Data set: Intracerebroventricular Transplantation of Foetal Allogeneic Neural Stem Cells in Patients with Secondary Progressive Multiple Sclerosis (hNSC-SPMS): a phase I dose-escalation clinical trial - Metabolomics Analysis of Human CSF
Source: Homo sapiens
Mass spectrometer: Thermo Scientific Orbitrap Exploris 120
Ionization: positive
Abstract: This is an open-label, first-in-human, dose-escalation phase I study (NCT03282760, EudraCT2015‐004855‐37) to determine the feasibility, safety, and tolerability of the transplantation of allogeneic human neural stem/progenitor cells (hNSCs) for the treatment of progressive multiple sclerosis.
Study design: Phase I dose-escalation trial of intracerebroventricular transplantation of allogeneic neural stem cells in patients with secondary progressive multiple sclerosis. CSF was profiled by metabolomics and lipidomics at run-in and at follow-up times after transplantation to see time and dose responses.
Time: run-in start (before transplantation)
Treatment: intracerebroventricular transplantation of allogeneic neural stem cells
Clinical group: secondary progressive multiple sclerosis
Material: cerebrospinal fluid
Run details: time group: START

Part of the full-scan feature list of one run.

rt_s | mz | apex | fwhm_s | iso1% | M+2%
122 | 245.211 | 5.8e4 | 6 | - | -
122 | 341.262 | 4.2e4 | 5 | - | -
122 | 181.122 | 4.0e4 | 9 | - | -
122 | 230.248 | 4.1e5 | 1 | - | -
122 | 199.130 | 1.4e5 | 1 | - | -
122 | 355.132 | 7.9e4 | 1 | - | -
122 | 590.267 | 7.1e4 | 7 | - | -
122 | 703.215 | 7.0e4 | 13 | - | -
122 | 790.248 | 6.2e4 | 6 | 62 | -
122 | 508.857 | 5.5e4 | 7 | - | -
122 | 704.212 | 5.3e4 | 13 | - | -
122 | 453.189 | 5.0e4 | 2 | - | -
122 | 434.807 | 4.4e4 | 6 | - | -
122 | 209.946 | 4.4e4 | 2 | - | -
122 | 406.953 | 3.8e4 | 2 | - | -
122 | 76.039 | 3.7e4 | 2 | - | -
123 | 263.125 | 1.3e5 | 2 | - | -
123 | 397.325 | 9.6e4 | 9 | - | -
123 | 214.253 | 7.2e4 | 2 | - | -
123 | 153.127 | 7.0e4 | 2 | - | -
123 | 321.167 | 6.5e4 | 4 | - | -
123 | 371.317 | 6.0e4 | 8 | - | -
123 | 803.248 | 5.6e4 | 6 | - | -
123 | 586.275 | 5.1e4 | 6 | - | -
123 | 745.154 | 4.6e4 | 8 | - | -
123 | 186.131 | 3.2e5 | 10 | 12 | -
123 | 227.201 | 2.5e5 | 2 | - | -
123 | 119.014 | 1.7e5 | 14 | - | -
123 | 390.111 | 8.4e4 | 11 | - | -
123 | 787.668 | 6.9e4 | 10 | - | -
123 | 215.164 | 6.7e4 | 2 | - | -
123 | 146.081 | 5.3e4 | 6 | - | -
123 | 323.183 | 4.4e4 | 2 | - | -
123 | 772.622 | 4.3e4 | 11 | - | -
123 | 179.143 | 4.2e4 | 2 | - | -
123 | 360.319 | 4.2e4 | 8 | - | -
123 | 303.058 | 4.1e4 | 1 | - | -
123 | 213.110 | 7.0e5 | 2 | 13 | -
123 | 415.052 | 3.9e5 | 2 | 31 | 20
123 | 357.049 | 2.6e5 | 2 | 27 | -
123 | 130.533 | 2.4e5 | 12 | - | -
123 | 213.142 | 2.1e5 | 8 | - | -
123 | 595.223 | 1.5e5 | 7 | 36 | 33
123 | 447.293 | 1.0e5 | 1 | - | -
123 | 703.575 | 9.6e4 | 11 | - | -
123 | 265.141 | 9.6e4 | 1 | - | -
123 | 258.206 | 8.8e4 | 1 | - | -
123 | 338.267 | 5.8e4 | 2 | - | -
123 | 785.146 | 5.5e4 | 4 | - | -
123 | 815.693 | 5.4e4 | 12 | - | -
123 | 275.258 | 5.2e4 | 2 | - | -
123 | 351.214 | 4.7e4 | 8 | - | -
123 | 382.045 | 4.5e4 | 5 | - | -
123 | 537.167 | 4.5e4 | 6 | - | -
123 | 362.853 | 4.2e4 | 4 | - | -
123 | 365.278 | 2.1e5 | 1 | - | -
123 | 785.653 | 2.0e5 | 12 | - | -
123 | 236.162 | 1.8e5 | 1 | - | -
123 | 214.180 | 1.8e5 | 2 | - | -
123 | 503.108 | 1.4e5 | 10 | - | -
123 | 311.183 | 8.3e4 | 2 | - | -
123 | 271.190 | 6.0e4 | 2 | - | -
123 | 408.566 | 5.8e4 | 8 | - | -
123 | 225.149 | 5.6e4 | 4 | - | -
123 | 243.159 | 5.5e4 | 1 | - | -
123 | 787.605 | 3.9e4 | 5 | - | -
124 | 209.154 | 5.7e5 | 1 | - | -
124 | 113.071 | 2.8e5 | 1 | - | -
124 | 373.098 | 2.5e5 | 17 | - | -
124 | 407.848 | 1.1e5 | 6 | - | -
124 | 746.606 | 1.0e5 | 12 | - | -
124 | 298.082 | 8.6e4 | 8 | - | -
124 | 411.189 | 7.4e4 | 1 | - | -
124 | 163.991 | 4.7e4 | 6 | - | -
124 | 251.162 | 4.6e4 | 2 | - | -
124 | 780.191 | 4.4e4 | 6 | - | -
124 | 407.204 | 4.1e4 | 2 | - | -
124 | 375.212 | 4.9e5 | 2 | 22 | -
124 | 297.082 | 3.9e5 | 14 | - | -
124 | 812.673 | 1.8e5 | 11 | - | -
124 | 443.199 | 1.8e5 | 2 | - | -
124 | 789.620 | 1.6e5 | 12 | - | -
124 | 801.158 | 1.6e5 | 9 | - | -
124 | 384.325 | 1.4e5 | 5 | - | -
124 | 277.216 | 9.1e4 | 2 | - | -
124 | 287.222 | 8.5e4 | 1 | - | -
124 | 799.670 | 7.8e4 | 10 | 53 | -
124 | 183.988 | 7.2e4 | 4 | - | -
124 | 426.194 | 7.2e4 | 1 | - | -
124 | 365.194 | 7.0e4 | 12 | - | -
124 | 144.138 | 6.0e4 | 2 | - | -
124 | 136.062 | 6.0e4 | 15 | - | -
124 | 183.138 | 4.9e4 | 2 | - | -
124 | 268.978 | 4.9e4 | 6 | - | -
124 | 291.157 | 3.9e4 | 3 | - | -
124 | 228.269 | 6.8e5 | 2 | 16 | -
124 | 302.305 | 3.6e5 | 1 | - | -
124 | 213.600 | 2.4e5 | 2 | - | -
124 | 397.333 | 1.8e5 | 6 | - | -
124 | 511.187 | 1.1e5 | 1 | - | -
124 | 318.300 | 1.1e5 | 1 | - | -
124 | 209.117 | 1.0e5 | 2 | - | -
124 | 393.330 | 1.0e5 | 5 | - | -
124 | 385.167 | 7.7e4 | 1 | - | -
124 | 579.175 | 7.7e4 | 1 | - | -
124 | 349.199 | 4.8e4 | 4 | - | -
124 | 355.278 | 4.7e4 | 7 | - | -
124 | 277.141 | 4.2e4 | 4 | - | -
124 | 369.352 | 3.9e4 | 14 | - | -
124 | 401.265 | 3.9e4 | 4 | - | -
124 | 387.274 | 3.9e5 | 2 | 23 | -
124 | 277.128 | 3.2e5 | 1 | - | -
124 | 185.117 | 1.3e5 | 1 | - | -
124 | 761.590 | 1.2e5 | 11 | - | -
124 | 235.130 | 1.2e5 | 1 | - | -
124 | 234.114 | 7.6e4 | 1 | - | -
124 | 434.306 | 6.1e4 | 16 | - | -
124 | 535.170 | 4.1e4 | 5 | - | -
124 | 179.064 | 3.7e4 | 3 | - | -
125 | 299.062 | 5.6e5 | 2 | - | -
125 | 206.513 | 5.3e5 | 1 | - | -
125 | 361.036 | 3.8e5 | 2 | - | -
125 | 372.100 | 3.2e5 | 15 | - | -
125 | 389.112 | 3.1e5 | 11 | - | -
125 | 258.279 | 2.5e5 | 2 | 19 | -
125 | 340.053 | 1.7e5 | 1 | - | -
125 | 322.078 | 1.7e5 | 3 | - | -
125 | 407.042 | 1.6e5 | 1 | - | -
125 | 341.051 | 1.5e5 | 1 | - | -
125 | 370.992 | 1.4e5 | 1 | - | -
125 | 256.300 | 1.3e5 | 1 | - | -
125 | 281.051 | 1.2e5 | 2 | - | -
125 | 99.014 | 1.2e5 | 2 | - | -
125 | 316.285 | 9.7e4 | 1 | - | -
125 | 300.061 | 9.3e4 | 3 | - | -
125 | 496.340 | 7.8e4 | 4 | - | -
125 | 412.018 | 7.0e4 | 1 | - | -
125 | 726.166 | 6.6e4 | 7 | 60 | -
125 | 301.059 | 6.4e4 | 3 | - | -
125 | 363.033 | 6.2e4 | 1 | - | -
125 | 195.138 | 6.1e4 | 7 | - | -
125 | 438.979 | 5.9e4 | 2 | - | -
125 | 808.261 | 5.8e4 | 7 | - | -
125 | 369.264 | 5.6e4 | 1 | - | -
125 | 758.570 | 5.5e4 | 13 | - | -
125 | 239.237 | 5.5e4 | 5 | - | -
125 | 385.333 | 4.8e4 | 3 | - | -
125 | 308.026 | 4.8e4 | 4 | - | -
125 | 814.127 | 4.3e4 | 4 | - | -
125 | 521.136 | 2.4e5 | 10 | - | -
125 | 429.089 | 1.4e5 | 10 | 37 | -
125 | 759.639 | 8.3e4 | 10 | - | -
125 | 200.074 | 6.5e4 | 1 | - | -
125 | 790.623 | 5.3e4 | 11 | - | -
125 | 786.183 | 5.2e5 | 10 | 34 | 13
125 | 804.265 | 3.4e5 | 7 | 74 | 58
125 | 813.686 | 3.3e5 | 13 | 49 | -
125 | 406.338 | 1.6e5 | 6 | - | -
125 | 522.118 | 1.6e5 | 5 | - | -
125 | 174.128 | 1.2e5 | 17 | - | -
125 | 199.169 | 1.2e5 | 1 | - | -
125 | 433.298 | 6.3e4 | 7 | - | -
125 | 595.156 | 6.0e4 | 20 | - | -
125 | 338.342 | 5.8e4 | 20 | - | -
125 | 482.360 | 5.6e4 | 3 | - | -
125 | 187.126 | 5.0e4 | 13 | - | -
125 | 90.055 | 3.9e4 | 6 | - | -
125 | 347.183 | 3.8e4 | 2 | - | -
126 | 538.145 | 6.6e5 | 5 | 41 | 23
126 | 113.071 | 5.7e5 | 1 | - | -
126 | 83.060 | 4.2e5 | 4 | - | -
126 | 161.081 | 2.2e5 | 2 | - | -
126 | 247.167 | 1.5e5 | 15 | - | -
126 | 544.100 | 1.5e5 | 5 | - | -
126 | 149.023 | 1.3e5 | 2 | - | -
126 | 725.164 | 1.2e5 | 6 | - | -
126 | 398.842 | 1.1e5 | 4 | - | -
126 | 504.108 | 5.5e4 | 9 | - | -
126 | 393.832 | 5.2e4 | 6 | - | -
126 | 460.961 | 5.1e4 | 2 | - | -
126 | 95.061 | 4.7e4 | 3 | - | -
126 | 91.505 | 4.5e4 | 3 | - | -
126 | 214.253 | 4.4e4 | 1 | - | -
126 | 272.230 | 4.0e4 | 2 | - | -
126 | 229.141 | 3.7e4 | 3 | - | -
126 | 408.065 | 1.2e5 | 7 | 41 | -
126 | 523.115 | 1.1e5 | 5 | 30 | -
126 | 522.136 | 8.8e4 | 9 | - | -
126 | 205.017 | 8.3e4 | 9 | - | -
126 | 391.333 | 4.7e4 | 2 | - | -
126 | 300.290 | 4.3e4 | 1 | - | -
126 | 766.165 | 4.0e4 | 2 | - | -
126 | 521.118 | 3.7e5 | 6 | - | -
126 | 136.022 | 3.0e5 | 1 | - | -
126 | 407.066 | 1.6e5 | 7 | 68 | -
126 | 88.076 | 7.8e4 | 15 | - | -
126 | 155.143 | 5.4e4 | 3 | - | -
126 | 163.075 | 4.9e4 | 2 | - | -
126 | 301.199 | 4.5e4 | 2 | - | -
126 | 249.146 | 3.9e4 | 4 | - | -
126 | 261.110 | 4.6e5 | 1 | - | -
126 | 524.371 | 2.4e5 | 4 | 30 | -
126 | 99.014 | 1.5e5 | 1 | - | -
126 | 545.097 | 1.2e5 | 3 | 31 | -
126 | 270.316 | 1.2e5 | 1 | - | -
126 | 807.262 | 1.0e5 | 7 | - | -
126 | 384.826 | 8.6e4 | 4 | - | -
126 | 541.143 | 5.9e4 | 6 | - | -
126 | 610.185 | 5.3e4 | 9 | - | -
127 | 924.271 | 5.4e5 | 4 | 81 | -
127 | 543.100 | 3.3e5 | 5 | - | -
127 | 760.586 | 2.7e5 | 12 | - | -
127 | 927.269 | 2.0e5 | 4 | 51 | 24
127 | 407.346 | 1.8e5 | 7 | - | -
127 | 80.050 | 1.8e5 | 4 | - | -
127 | 374.326 | 1.4e5 | 1 | - | -
127 | 397.834 | 9.4e4 | 3 | - | -
127 | 155.107 | 8.3e4 | 2 | - | -
127 | 267.196 | 4.5e4 | 8 | - | -
127 | 433.799 | 4.2e4 | 3 | - | -
127 | 211.169 | 7.2e4 | 2 | - | -
127 | 744.853 | 4.0e4 | 2 | - | -
127 | 159.969 | 3.1e5 | 1 | - | -
127 | 191.164 | 1.4e5 | 1 | - | -
127 | 167.107 | 1.2e5 | 1 | - | -
127 | 608.877 | 9.7e4 | 7 | - | -
127 | 193.159 | 6.3e4 | 1 | - | -
127 | 786.602 | 6.0e4 | 11 | - | -
127 | 112.519 | 5.2e4 | 6 | - | -
127 | 420.290 | 4.6e4 | 9 | - | -
127 | 101.108 | 3.7e4 | 2 | - | -
127 | 391.284 | 5.4e5 | 5 | 25 | -
127 | 413.266 | 2.5e5 | 5 | 26 | -
127 | 702.864 | 1.1e5 | 4 | - | -
127 | 786.657 | 1.1e5 | 11 | - | -
127 | 546.353 | 9.8e4 | 3 | - | -
127 | 849.175 | 7.0e4 | 2 | - | -
127 | 338.965 | 6.1e4 | 1 | - | -
127 | 139.112 | 5.7e4 | 3 | - | -
127 | 624.848 | 5.2e4 | 10 | - | -
127 | 747.610 | 5.0e4 | 12 | - | -
127 | 200.000 | 4.7e4 | 1 | - | -
127 | 800.672 | 4.5e4 | 4 | - | -
127 | 838.839 | 4.4e4 | 6 | - | -
127 | 550.845 | 3.9e4 | 6 | - | -
128 | 80.948 | 7.2e5 | 1 | - | -
128 | 304.894 | 6.9e5 | 1 | - | -
128 | 270.978 | 6.3e5 | 1 | - | -
128 | 463.131 | 5.6e5 | 2 | 29 | 22
128 | 498.902 | 5.4e5 | 2 | 8 | -
128 | 225.043 | 4.9e5 | 1 | - | -
128 | 218.920 | 4.7e5 | 1 | - | -
128 | 124.087 | 4.6e5 | 2 | - | -
128 | 140.068 | 4.0e5 | 1 | - | -
128 | 803.171 | 3.8e5 | 2 | 70 | 50
128 | 788.617 | 3.5e5 | 11 | - | -
128 | 566.889 | 3.2e5 | 2 | - | -
128 | 352.898 | 3.1e5 | 1 | - | -
128 | 420.885 | 2.7e5 | 3 | - | -
128 | 82.945 | 2.6e5 | 1 | - | -
128 | 372.882 | 2.6e5 | 1 | - | -
128 | 180.990 | 2.6e5 | 2 | - | -
128 | 440.869 | 2.4e5 | 1 | - | -
128 | 810.600 | 2.2e5 | 2 | 60 | -
128 | 249.059 | 2.1e5 | 1 | - | -
128 | 99.055 | 2.1e5 | 2 | - | -
128 | 782.568 | 1.9e5 | 2 | 47 | -
128 | 835.667 | 1.7e5 | 2 | 53 | -
128 | 250.038 | 1.7e5 | 1 | - | -
128 | 833.651 | 1.6e5 | 2 | 56 | -
128 | 284.910 | 1.6e5 | 1 | - | -
128 | 138.995 | 1.5e5 | 1 | - | -
128 | 472.902 | 1.5e5 | 6 | - | -
128 | 406.953 | 1.5e5 | 1 | - | -
128 | 186.981 | 1.4e5 | 2 | - | -
128 | 540.890 | 1.4e5 | 8 | - | -
128 | 511.230 | 1.4e5 | 1 | - | -
128 | 181.988 | 1.4e5 | 2 | - | -
128 | 634.876 | 1.2e5 | 3 | - | -
128 | 265.090 | 1.2e5 | 1 | - | -
128 | 488.873 | 1.2e5 | 8 | - | -
128 | 266.087 | 1.1e5 | 1 | - | -
128 | 377.023 | 1.1e5 | 1 | - | -
128 | 474.940 | 1.1e5 | 2 | - | -
128 | 807.635 | 1.1e5 | 2 | 58 | -
128 | 139.963 | 1.1e5 | 1 | - | -
128 | 556.860 | 1.0e5 | 6 | - | -
128 | 183.986 | 1.0e5 | 2 | - | -
128 | 162.907 | 9.6e4 | 1 | - | -
128 | 209.946 | 9.4e4 | 1 | - | -
128 | 422.882 | 9.4e4 | 1 | - | -
128 | 208.032 | 9.3e4 | 1 | - | -
128 | 508.857 | 8.9e4 | 2 | - | -
128 | 265.053 | 8.7e4 | 2 | - | -
128 | 354.895 | 8.4e4 | 2 | - | -
128 | 256.962 | 8.2e4 | 1 | - | -
128 | 542.928 | 6.8e4 | 4 | - | -
128 | 411.272 | 6.8e4 | 2 | - | -
128 | 768.589 | 6.4e4 | 2 | - | -
128 | 201.991 | 6.3e4 | 2 | - | -
128 | 140.962 | 6.1e4 | 1 | - | -
128 | 281.106 | 6.0e4 | 1 | - | -
128 | 813.126 | 6.0e4 | 8 | - | -
128 | 226.042 | 5.6e4 | 1 | - | -
128 | 770.851 | 5.1e4 | 9 | - | -
128 | 482.857 | 4.8e4 | 5 | - | -
128 | 168.919 | 4.7e4 | 2 | - | -
128 | 140.996 | 4.6e4 | 1 | - | -
128 | 808.584 | 4.2e4 | 2 | - | -
128 | 839.147 | 3.8e4 | 3 | - | -
128 | 811.670 | 3.3e5 | 13 | - | -
128 | 151.123 | 1.2e5 | 2 | - | -
128 | 434.807 | 4.1e4 | 4 | - | -
128 | 815.124 | 3.9e4 | 4 | - | -
128 | 236.998 | 3.8e4 | 1 | - | -
128 | 151.112 | 4.0e5 | 1 | - | -
128 | 109.065 | 2.2e5 | 1 | - | -
128 | 214.090 | 1.1e5 | 1 | - | -
128 | 298.111 | 1.1e5 | 2 | - | -
128 | 333.167 | 8.4e4 | 1 | - | -
128 | 199.181 | 7.4e4 | 23 | - | -
128 | 357.049 | 4.2e4 | 3 | - | -
129 | 375.212 | 6.3e5 | 1 | 19 | -
129 | 301.075 | 5.8e5 | 1 | - | -
129 | 113.071 | 3.6e5 | 2 | - | -
129 | 241.074 | 2.3e5 | 1 | - | -
129 | 443.199 | 2.1e5 | 1 | - | -
129 | 511.187 | 9.6e4 | 1 | - | -
129 | 277.216 | 9.4e4 | 1 | - | -
129 | 304.300 | 5.6e5 | 2 | 20 | -
129 | 409.256 | 4.3e5 | 2 | 20 | -
129 | 538.145 | 2.5e5 | 2 | - | -
129 | 209.154 | 2.2e5 | 1 | - | -
129 | 258.279 | 1.4e5 | 2 | - | -
129 | 802.248 | 8.4e4 | 3 | - | -
129 | 151.075 | 6.6e4 | 1 | - | -
129 | 407.567 | 6.5e4 | 2 | - | -
129 | 305.172 | 6.0e4 | 4 | - | -
129 | 408.065 | 6.0e4 | 3 | - | -
129 | 540.142 | 5.7e4 | 2 | - | -
129 | 610.185 | 4.6e4 | 3 | - | -
129 | 631.194 | 4.2e4 | 3 | - | -
129 | 381.330 | 3.8e4 | 2 | - | -
129 | 393.832 | 3.8e4 | 3 | - | -
129 | 321.086 | 3.6e5 | 1 | - | -
129 | 109.023 | 3.0e5 | 3 | - | -
129 | 432.238 | 2.8e5 | 1 | - | -
129 | 192.138 | 2.8e5 | 1 | - | -
129 | 150.091 | 1.3e5 | 1 | - | -
129 | 215.164 | 1.3e5 | 1 | - | -
129 | 197.154 | 8.5e4 | 1 | - | -
129 | 98.014 | 7.0e4 | 5 | - | -
129 | 945.200 | 5.9e4 | 3 | 87 | -
129 | 283.190 | 4.1e4 | 4 | - | -
129 | 804.265 | 2.4e5 | 2 | 68 | 51
129 | 536.165 | 1.0e5 | 2 | 49 | -
129 | 406.840 | 7.7e4 | 4 | - | -
129 | 94.045 | 5.0e4 | 2 | - | -
129 | 790.248 | 5.0e4 | 1 | - | -
129 | 522.356 | 4.8e4 | 2 | - | -
129 | 382.045 | 4.6e4 | 2 | - | -
129 | 703.215 | 4.1e4 | 2 | - | -
129 | 343.267 | 3.9e4 | 3 | - | -
129 | 333.204 | 3.9e4 | 2 | - | -
130 | 113.071 | 5.4e5 | 1 | - | -
130 | 688.162 | 3.4e5 | 4 | 59 | 37
130 | 80.049 | 2.0e5 | 2 | - | -
130 | 211.131 | 1.2e5 | 1 | - | -
130 | 407.066 | 1.1e5 | 3 | - | -
130 | 181.122 | 6.0e4 | 2 | - | -
130 | 404.301 | 3.7e4 | 3 | - | -
130 | 165.139 | 1.7e5 | 2 | - | -
130 | 88.509 | 9.5e4 | 8 | - | -
130 | 384.325 | 9.0e4 | 4 | - | -
130 | 371.316 | 6.9e4 | 5 | - | -
130 | 273.242 | 4.9e4 | 5 | - | -
130 | 89.008 | 4.9e4 | 3 | - | -
130 | 263.162 | 4.8e4 | 2 | - | -
130 | 283.030 | 4.6e4 | 1 | - | -
130 | 125.096 | 4.5e4 | 1 | - | -
130 | 377.039 | 4.1e4 | 1 | - | -
130 | 299.183 | 3.2e5 | 8 | 19 | -
130 | 255.232 | 1.5e5 | 21 | - | -
130 | 393.298 | 5.4e4 | 3 | - | -
130 | 947.198 | 4.3e4 | 2 | - | -
130 | 154.990 | 7.4e5 | 3 | - | -
130 | 173.165 | 6.3e5 | 1 | - | -
130 | 327.008 | 5.4e5 | 1 | - | -
130 | 311.185 | 5.0e5 | 1 | - | -
130 | 329.005 | 5.0e5 | 1 | - | -
130 | 110.522 | 3.9e5 | 3 | - | -
130 | 113.964 | 3.9e5 | 3 | - | -
130 | 693.117 | 3.6e5 | 4 | 61 | 34
130 | 176.107 | 3.4e5 | 1 | - | -
130 | 124.087 | 3.1e5 | 2 | - | -
130 | 431.068 | 2.8e5 | 3 | 24 | 17
130 | 135.003 | 2.6e5 | 1 | - | -
130 | 407.346 | 1.6e5 | 3 | 56 | -
130 | 99.014 | 1.3e5 | 2 | - | -
130 | 890.234 | 1.3e5 | 12 | - | -
